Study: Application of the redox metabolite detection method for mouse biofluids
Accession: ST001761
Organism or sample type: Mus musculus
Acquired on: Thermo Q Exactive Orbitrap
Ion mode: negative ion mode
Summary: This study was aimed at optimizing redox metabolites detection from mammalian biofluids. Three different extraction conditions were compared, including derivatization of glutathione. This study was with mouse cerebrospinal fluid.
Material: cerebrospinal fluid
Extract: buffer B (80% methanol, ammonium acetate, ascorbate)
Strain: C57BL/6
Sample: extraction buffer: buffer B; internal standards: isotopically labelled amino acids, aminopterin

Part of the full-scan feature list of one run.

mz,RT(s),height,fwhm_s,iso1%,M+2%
362.855,945,1.8e4,11,-,-
96.977,946,6.4e4,14,-,-
166.023,946,2.3e4,20,-,-
105.936,946,1.9e4,20,-,-
255.901,946,1.8e4,8,-,-
278.881,946,1.7e4,5,-,-
163.077,946,1.5e4,11,-,-
134.047,947,3.6e4,12,-,-
93.019,947,3.4e4,30,-,-
168.961,947,2.2e4,41,-,-
224.028,947,1.6e4,15,-,-
260.929,947,1.6e4,9,-,-
135.045,949,4.8e4,75,-,-
96.009,950,2.1e4,23,-,-
166.066,950,2.1e4,45,-,-
151.077,950,2.0e4,26,-,-
251.947,950,1.9e4,8,-,-
166.015,950,1.9e4,33,-,-
130.051,950,1.8e4,60,-,-
125.097,950,1.7e4,62,-,-
167.038,952,1.8e4,9,-,-
136.033,952,1.7e4,9,-,-
123.009,952,1.7e4,8,-,-
130.095,952,1.6e4,18,-,-
91.040,953,2.7e4,203,-,-
187.061,953,2.1e4,77,-,-
207.139,953,1.8e4,15,-,-
145.087,953,1.7e4,50,-,-
252.944,953,1.6e4,5,-,-
340.861,953,1.5e4,5,-,-
223.134,955,2.6e4,8,-,-
436.827,955,2.1e4,2,-,-
153.092,955,2.1e4,23,-,-
125.036,955,1.7e4,15,-,-
141.056,955,1.6e4,38,-,-
131.071,956,2.9e4,26,-,-
254.221,956,2.0e4,5,-,-
108.046,956,1.9e4,12,-,-
196.936,956,1.7e4,45,-,-
163.113,958,1.8e4,57,-,-
